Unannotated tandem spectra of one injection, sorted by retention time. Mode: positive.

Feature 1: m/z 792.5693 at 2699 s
strong (>30%): 184.0731 575.5029
medium (5-30%): 198.9743 337.2727 423.0629
weak (<5%): 90.9241 101.0086 163.0730 319.2461 360.8813 422.9861 431.8852 464.8619 539.4784 607.5718 642.3720 651.5412 786.1721

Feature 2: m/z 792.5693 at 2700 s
strong (>30%): 575.5741 607.5956 729.2333
medium (5-30%): 437.2727 605.7050 606.7376 651.6514 713.2397 730.2379 775.5620
weak (<5%): 463.3307 491.2191 576.6796 581.2487 621.5748 714.1389 774.5458

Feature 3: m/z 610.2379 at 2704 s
strong (>30%): 184.0734 285.0098 355.0701
medium (5-30%): 104.1072 149.0450 185.0771 221.0843 239.0949 281.0513 299.0620 400.9851 415.0370 418.9949
weak (<5%): 105.1104 167.0557 266.9987 344.9762 489.0564

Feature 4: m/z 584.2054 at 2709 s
strong (>30%): 535.1849
medium (5-30%): 237.0640 238.0588 239.0292 373.1073 534.4338
weak (<5%): 313.1104 372.1233 521.4761

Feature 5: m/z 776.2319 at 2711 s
strong (>30%): 371.0921 429.1060 445.1271 503.1248 741.2637
medium (5-30%): 183.9574 281.0435 297.0260 341.0491 355.0796 389.1849 519.2860 591.5953 717.5918 725.2623 740.4518 757.6361 758.5913

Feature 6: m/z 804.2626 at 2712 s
strong (>30%): 281.0259 355.0821 371.0911 429.2015 445.1471 503.1505 519.2141 619.6023 741.1560
medium (5-30%): 184.0031 267.0615 297.1490 341.1473 605.6539 663.6599 745.5240 785.7064 786.5570

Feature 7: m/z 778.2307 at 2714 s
strong (>30%): 183.9512 361.2088 418.2363 743.0840 760.6578
medium (5-30%): 281.0199 373.1262 429.1495 430.9852 447.1505 492.3668 503.1794 504.2208 505.1165 521.2119 718.5878 719.5552 759.7439

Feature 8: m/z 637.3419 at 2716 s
strong (>30%): 375.0807 431.1219
medium (5-30%): 353.1532 367.1582 581.2666
weak (<5%): 281.0522 311.0978 318.9974 337.1549 385.2212 417.1295 432.0606

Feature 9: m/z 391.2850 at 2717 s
strong (>30%): 113.0788 148.9115 279.0697
medium (5-30%): 166.9778 261.0472 373.2384
weak (<5%): 260.0997

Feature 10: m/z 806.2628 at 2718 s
strong (>30%): 184.0251 281.1139 355.0773 371.1887 431.2158 445.2055 447.1630 503.1980 504.2728 505.1518 521.2418 621.7026 661.6038 719.5972 724.6129 743.1117 746.6687 788.6646

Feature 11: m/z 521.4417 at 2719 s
strong (>30%): 476.4224 503.2805 504.2954
medium (5-30%): 169.1383 223.2134 265.1810 283.2112 307.1423 422.1168 434.1230 457.4005 461.2625 462.3779 463.3150 475.3211 485.4256 486.4339 504.9915

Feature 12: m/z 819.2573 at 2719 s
strong (>30%): 184.0733 198.9745 463.2188 602.5213
medium (5-30%): 91.0568 119.1500 133.9358 194.0116 195.0031 223.0864 366.1662 461.8022 481.2286 505.2385 575.5046 601.5166 677.5121 678.5106

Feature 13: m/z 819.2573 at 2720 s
strong (>30%): 575.5342 601.5308 602.5801
medium (5-30%): 198.9942 463.2106 548.3599 633.6780 634.6848 647.6350 677.6080 773.6014 774.7920 775.5615 776.5009 786.6542 800.7456 801.6072
weak (<5%): 690.4796

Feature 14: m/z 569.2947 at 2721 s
strong (>30%): 457.1696
medium (5-30%): 401.1072 513.2318

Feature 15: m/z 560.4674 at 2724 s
strong (>30%): 461.4079 515.3647 542.5190 543.5120
medium (5-30%): 165.1122 309.3077 311.3456 339.3769 403.3995 429.1970 443.0535 455.3682 476.4003 479.3832 497.2621 502.5197 519.6703 525.5796

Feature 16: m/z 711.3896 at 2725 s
strong (>30%): 653.4247 666.5259
medium (5-30%): 369.2280 587.7090 613.7175 648.5367 665.5466 675.4423 693.5487 694.6530
weak (<5%): 184.0768 531.7042 549.4006 589.4518 607.1555 610.5490 651.0925 652.0153

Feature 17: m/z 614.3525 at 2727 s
strong (>30%): 457.1701
medium (5-30%): 401.1074 513.2319
weak (<5%): 345.0444

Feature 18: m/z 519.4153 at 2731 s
strong (>30%): 461.1385 474.3466 500.9309 501.6117 503.1491
medium (5-30%): 269.2105 280.3483 281.1443 343.1501 415.0327 429.1035 442.8391 446.3422 456.4023 459.5240 475.2054 483.5544 502.4679

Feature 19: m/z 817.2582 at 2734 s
strong (>30%): 184.0731 198.9739
medium (5-30%): 185.0768
weak (<5%): 125.0001 195.0027 539.2764

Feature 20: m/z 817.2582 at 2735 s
strong (>30%): 183.9819 631.6701 632.6431 798.8097
medium (5-30%): 185.0759 198.9140 219.0938 546.4360 554.3967 599.5735 600.5958 645.5331 688.5153 742.6359 756.6613 757.5835 758.5780 799.6479

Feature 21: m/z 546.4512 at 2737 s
strong (>30%): 447.3293 528.4057 529.4243
medium (5-30%): 423.2174 441.3181 448.2634 459.3275 465.3624 483.3943 486.3437 501.4709
weak (<5%): 123.0199 208.0369 361.3007 409.3381 416.3506 460.9446 488.5182

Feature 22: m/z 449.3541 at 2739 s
strong (>30%): 141.0711 142.0690 289.1565 290.1453 291.1107
medium (5-30%): 99.0671 100.1372 143.0499 148.9649 149.9952 308.1605 309.1902 393.1971 404.2654 431.2748 433.2194
weak (<5%): 150.9759 307.1711

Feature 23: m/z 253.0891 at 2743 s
strong (>30%): 59.0676 195.0594 210.9723 235.1730
medium (5-30%): 109.0753 123.1604 151.1596 169.0709 177.1390 193.1017 197.1044 207.2247 211.8353 217.1730 225.1539 236.0032
weak (<5%): 175.1066 179.1399

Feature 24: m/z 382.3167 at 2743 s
strong (>30%): 103.0755
medium (5-30%): 382.3170
weak (<5%): 106.9787 119.0707 163.1499 197.1828 197.1921 360.4274 364.2093 367.4414

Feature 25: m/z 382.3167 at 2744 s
strong (>30%): 103.0003 175.0063 337.2135
medium (5-30%): 364.2459 365.2170
weak (<5%): 203.1475 301.1103 319.1874 322.1941 336.3726 340.3134 346.2161 347.2279

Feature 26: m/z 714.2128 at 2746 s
strong (>30%): 355.1156 371.1312 577.6665 669.3541
medium (5-30%): 154.9805 211.1749 265.3000 375.2731 393.3031 394.2874 401.3484 429.1185 445.0612 449.3659 475.2751 507.2759 578.7045 696.6249

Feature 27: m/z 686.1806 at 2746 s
strong (>30%): 355.0700
medium (5-30%): 223.0636 225.0428 281.0514 285.0099 299.0618 341.0179 359.0283 361.0266 429.0885
weak (<5%): 149.0448 221.0846 266.9991 343.0169 357.0675 360.0299 371.1021 431.0868

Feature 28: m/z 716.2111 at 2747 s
strong (>30%): 184.0374 355.0915 356.0608 357.0641 371.1015 372.0240 373.1245 657.3916 671.1542 697.6765 698.5543 699.5726
medium (5-30%): 447.1726 579.6661 611.0859 618.4730 631.3256 653.0022

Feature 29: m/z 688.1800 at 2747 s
strong (>30%): 223.0636 285.0093 355.0699 356.0710 357.0676
medium (5-30%): 225.0438 281.0511 282.0495 283.0470 286.0097 287.0072 299.0621 300.0624 301.0592 359.0266 360.0323 361.0249 431.0882

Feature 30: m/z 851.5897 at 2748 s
strong (>30%): 102.0551 124.9377 243.9957 284.0274 819.4750
medium (5-30%): 142.9479 184.0733 211.9688 244.9995 373.2118 374.2140 399.2253 400.2338 437.2016 522.2563 523.2583 750.4507 820.4807

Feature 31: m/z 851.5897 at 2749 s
strong (>30%): 324.2412 607.5757
medium (5-30%): 385.2382 496.2472 566.2763 806.5626
weak (<5%): 311.2461 833.5396

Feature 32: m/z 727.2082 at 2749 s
strong (>30%): 146.9818 543.4389
medium (5-30%): 120.9661 184.0735 521.4580 522.4572 544.4411 607.5641 629.5511 667.4283
weak (<5%): 95.0851 109.1014 177.8909 313.2769 397.8199 443.9099 521.0536 668.4385

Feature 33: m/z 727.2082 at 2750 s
strong (>30%): 629.5851 667.4657 668.4932
medium (5-30%): 543.4576 544.5660 607.6359 669.5066 682.4430
weak (<5%): 626.4099 628.5532 664.6290 681.4995 708.6266 709.5634

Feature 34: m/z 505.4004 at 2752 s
strong (>30%): 283.0747 460.2952 487.4566 505.4034
medium (5-30%): 169.1429 220.9231 281.0719 282.0735 342.1451 343.0641 417.0716 445.2833 447.4230 459.1218 486.7620 488.5400 489.2310 499.8103

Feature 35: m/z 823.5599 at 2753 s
strong (>30%): 184.0733 222.0137 305.9805
medium (5-30%): 104.1070 120.9662 206.0576 223.0176 602.5167 624.5000 646.4523
weak (<5%): 106.8576 280.9640 341.3035 404.3805 540.0155 548.9598 747.7842 751.5392

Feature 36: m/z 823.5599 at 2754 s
strong (>30%): 305.9815 764.6290 805.6173 806.6178
medium (5-30%): 184.0480 222.0391 341.2945 385.3673 629.2583 638.5930 651.7214 705.5631 722.6375 760.8210 763.5837 765.6368 778.6249 787.7245

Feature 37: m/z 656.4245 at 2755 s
strong (>30%): 499.2396
medium (5-30%): 443.1771 555.3019
weak (<5%): 118.0500 387.1154

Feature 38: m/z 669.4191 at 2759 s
strong (>30%): 431.1856 432.1556 504.1032 563.9594 571.5492 613.4476
medium (5-30%): 416.0682 473.9859 484.4507 503.2068 522.1738 549.6094 605.5220 606.4712 611.2747 623.9372 624.5665 651.5788

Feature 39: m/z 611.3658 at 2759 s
strong (>30%): 500.2435
medium (5-30%): 443.1773 444.1807 499.2402 556.3057
weak (<5%): 357.0682 555.3026

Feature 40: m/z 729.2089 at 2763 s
strong (>30%): 183.9711 630.6453 669.4213 670.5646
medium (5-30%): 545.5302 608.4421 631.5983 684.5574 710.6387 711.6410
weak (<5%): 184.9584 281.1545 518.7660 544.5003 599.3787 609.4828 641.4490 712.5859

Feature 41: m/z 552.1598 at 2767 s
strong (>30%): 237.0360
medium (5-30%): 503.1023 507.4833 533.6825 534.6832 535.3633
weak (<5%): 239.1871 489.3897

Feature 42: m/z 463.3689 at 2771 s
strong (>30%): 141.0217 142.1394 290.1518 291.1415 304.1719 305.2115 445.3889 446.1609
medium (5-30%): 85.1041 99.0494 155.1721 156.0954 289.1364 308.0964 309.1528 322.1364 323.1577 351.1620

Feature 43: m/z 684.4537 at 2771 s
strong (>30%): 221.0844 341.0184 355.0698 359.0286 429.0891
medium (5-30%): 149.0449 184.0735 223.0644 225.0429 239.0951 281.0517 285.0100 299.0625 400.9856 418.9946 499.2412 555.3026 611.3621

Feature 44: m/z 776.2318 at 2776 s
strong (>30%): 183.9893 503.1121 591.6191 741.1024 758.6566
medium (5-30%): 281.0102 297.0847 355.1623 371.0628 392.3517 429.1028 445.1523 519.2195 593.5621 652.6624 716.8156 717.4969 757.7629

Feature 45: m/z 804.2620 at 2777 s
strong (>30%): 184.0287 503.1196 741.0790 745.5952
medium (5-30%): 266.9941 281.0195 355.0479 371.1882 429.1006 444.1339 445.1314 519.1498 605.6576 619.5675 717.5579 744.5345 785.7522 786.6464

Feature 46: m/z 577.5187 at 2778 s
strong (>30%): 265.1528 577.5153
medium (5-30%): 239.1704 247.2767 321.3006 503.5354 559.5043
weak (<5%): 135.0583 137.1279 149.1063 151.0078 165.1027 221.1599 423.1600 437.1013 517.3960 521.4584 560.4537

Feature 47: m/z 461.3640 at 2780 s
strong (>30%): 141.0676 155.0412 289.0609 303.0778
medium (5-30%): 85.0798 99.0805 113.0497 148.9181 307.1046 321.1434
weak (<5%): 287.8834 302.0428

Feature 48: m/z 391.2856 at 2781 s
strong (>30%): 113.0667 148.9882 279.1271
medium (5-30%): 166.9644 261.1118 373.3240
weak (<5%): 233.0993 260.2587

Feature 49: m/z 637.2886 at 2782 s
strong (>30%): 449.1085 581.2581
medium (5-30%): 369.1915 393.1201 450.1847 525.1567 619.5414
weak (<5%): 311.0698 313.1136 574.4702 577.4479 579.3872 582.3048 591.5299 592.5831 618.6182

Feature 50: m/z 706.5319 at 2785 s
strong (>30%): 183.9999
medium (5-30%): 184.9606 186.0087
weak (<5%): 643.4696 661.5608 688.5060

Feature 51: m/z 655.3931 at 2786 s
strong (>30%): 194.9644 578.1329 592.5501 599.3526 610.5344 637.5284 638.3749
medium (5-30%): 295.2144 355.1273 371.3672 372.4426 449.1622 492.5629 523.3345 557.3785 574.6083 581.3805 598.1079

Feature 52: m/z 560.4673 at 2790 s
strong (>30%): 461.3349 542.5038
medium (5-30%): 404.1456 425.0529 455.1949 479.3606 481.5005 497.2831 500.3964 501.3045 502.3358 515.3508 543.5293
weak (<5%): 413.4104 486.4145 505.2907 518.1434 530.4415

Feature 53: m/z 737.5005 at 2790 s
strong (>30%): 118.0499 184.0732
medium (5-30%): 185.0771 186.0777 596.4749 737.4934
weak (<5%): 108.0354 119.0540 132.0335 291.2317 347.0453 349.3882 351.7857 443.0183 516.4214 586.5750 656.8572 723.2756

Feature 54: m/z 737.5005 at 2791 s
strong (>30%): 596.5106
medium (5-30%): 184.0863 595.5985 620.5813 639.5535 674.5547 719.6426
weak (<5%): 185.0880 186.0955 552.5436 565.6066 597.5416 619.6450 677.6219 679.4856 689.4656 692.7882 705.5690

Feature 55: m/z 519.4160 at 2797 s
strong (>30%): 414.9587 461.4081 474.4605 501.5419 502.4288 503.3140
medium (5-30%): 163.0399 195.1371 253.2476 281.1191 297.1046 327.2856 387.2395 427.4467 459.4012 473.2453 483.5248 500.8228

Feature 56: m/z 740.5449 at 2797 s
strong (>30%): 535.2980 583.3188 591.3603 639.3802 647.4220
medium (5-30%): 155.0102 184.0723 190.1333 211.0365 374.2039 427.9181 459.2687 479.2277 509.2440 527.2575 538.8035 587.4630 615.0567

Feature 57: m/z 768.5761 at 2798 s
strong (>30%): 198.9743 551.5033
medium (5-30%): 239.2371 313.2741
weak (<5%): 95.0857 109.1014 123.1171 184.0733 199.9777 216.9851 489.2586 490.2612 511.2406 512.2438

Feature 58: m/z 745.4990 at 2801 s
strong (>30%): 194.9424 551.4974 573.5188
medium (5-30%): 591.6052
weak (<5%): 415.2025 489.2995 727.5376

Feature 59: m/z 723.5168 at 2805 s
strong (>30%): 664.5161
medium (5-30%): 184.1194 365.3577 540.6244 552.6586 597.5607 599.5930 625.6820 665.4496 678.5930 705.6809
weak (<5%): 185.1224 360.3887 364.3218 508.5041 550.5441 603.5973 706.4862

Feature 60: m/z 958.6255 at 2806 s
strong (>30%): 653.6052
medium (5-30%): 599.4800 612.4467 651.6116 652.6122 750.7719 773.4398 876.5858 896.4220 898.8107 900.6824 922.5054 940.7554 958.6133
weak (<5%): 385.4199 784.5695 879.3638 941.6498

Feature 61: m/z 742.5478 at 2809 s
strong (>30%): 601.5745 683.4556 697.4617
medium (5-30%): 184.0222 379.3257 599.5931 641.4373 644.5055 648.5149 649.5541 661.6082 679.4956 684.6266 696.5488 699.6594 724.5330 725.6128
weak (<5%): 666.6006

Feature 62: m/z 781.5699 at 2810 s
strong (>30%): 183.9577 722.4985 763.5364
medium (5-30%): 185.0541 231.0800 361.2848 525.2077 551.5072 564.4261 583.5696 640.6473 651.5516 707.4640 721.4507 723.5846 736.5453 746.1086 764.4570

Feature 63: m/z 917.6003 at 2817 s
strong (>30%): 470.4406 564.4305 629.6705 799.5991 899.6873
medium (5-30%): 195.0296 219.1367 362.2892 469.4107 471.4695 524.2158 630.4434 686.3702 742.6097 743.4562 782.4540 857.8115 861.6532

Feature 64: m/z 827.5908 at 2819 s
strong (>30%): 542.2849 583.5559 782.5118
medium (5-30%): 324.2556 361.2374 496.3165 767.5327 809.4250 827.5847
weak (<5%): 269.2927 441.2383 768.5061

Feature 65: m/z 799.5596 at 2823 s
strong (>30%): 184.0733 219.1744
medium (5-30%): 125.0004 163.1115 189.1279 193.0376 219.1373 234.1613 307.1158 363.1789
weak (<5%): 109.9724 136.8348 191.1430 268.2515 357.3336 628.1480 633.9844 669.1636

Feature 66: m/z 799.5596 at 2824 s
strong (>30%): 552.6577 581.3607 614.6451 743.5806 754.5404 781.4932
medium (5-30%): 183.9769 219.1445 363.1620 461.3765 525.4244 530.2256 607.6683 627.5112 687.5869 740.5933 741.6226 782.6598

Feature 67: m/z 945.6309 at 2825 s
strong (>30%): 279.2380 362.1857 624.4567
medium (5-30%): 219.1752 261.1353 346.1959 564.4901 579.4518 686.6294 743.5444 783.7767 787.5685 799.0488 799.7087 826.8547 870.1863 909.5503 927.7975

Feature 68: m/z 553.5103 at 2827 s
strong (>30%): 239.2205 240.2071
medium (5-30%): 123.0771 124.1451 125.1512 137.0906 138.1528 151.1418 152.1301 165.1650 221.1943 222.2090 241.1682 508.5719 535.4370
weak (<5%): 139.0728 166.1624 536.3831

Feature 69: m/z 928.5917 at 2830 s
strong (>30%): 743.6293 866.5813 868.5831 910.0343 910.6897 911.5590
medium (5-30%): 505.2668 616.2831 623.5629 753.5073 769.5780 780.7173 784.0956 810.4978 814.4846 836.3916 837.6780 883.2651

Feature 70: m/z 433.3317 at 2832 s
strong (>30%): 85.1053 127.0401 141.0491 275.0779 289.1203 293.1843 320.9126 322.9112
medium (5-30%): 148.9431 208.9743 210.9476 307.1888 318.8998 415.3269
weak (<5%): 323.8657 345.2449 370.2275 417.1871

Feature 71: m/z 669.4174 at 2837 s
strong (>30%): 431.2175 432.1261 474.1360 564.1774 611.4506 624.4408 651.6660
medium (5-30%): 484.5125 504.2058 522.2568 562.9820 571.5784 606.5889 609.5364 612.6068 613.3583 623.6759 650.7370

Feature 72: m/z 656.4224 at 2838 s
strong (>30%): 499.2401 500.2433 556.3057
medium (5-30%): 555.3027 612.3681
weak (<5%): 443.1772 444.1808

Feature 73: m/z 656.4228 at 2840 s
strong (>30%): 499.2396 555.3019
medium (5-30%): 611.3643
weak (<5%): 443.1772

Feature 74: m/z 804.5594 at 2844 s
strong (>30%): 183.9853 221.9272 703.5582
medium (5-30%): 429.1460 503.0446 564.3232 583.5974 605.5941 619.5679 741.0939 786.6606
weak (<5%): 355.1052 371.1086 463.2971 518.2494 519.2382 704.6616 745.5692

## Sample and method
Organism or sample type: Mus musculus
Mass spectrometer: LTQ Orbitrap Velos Pro
Time: 7 days
Material: lung
Treatment: mock inoculation (PBS)
Method: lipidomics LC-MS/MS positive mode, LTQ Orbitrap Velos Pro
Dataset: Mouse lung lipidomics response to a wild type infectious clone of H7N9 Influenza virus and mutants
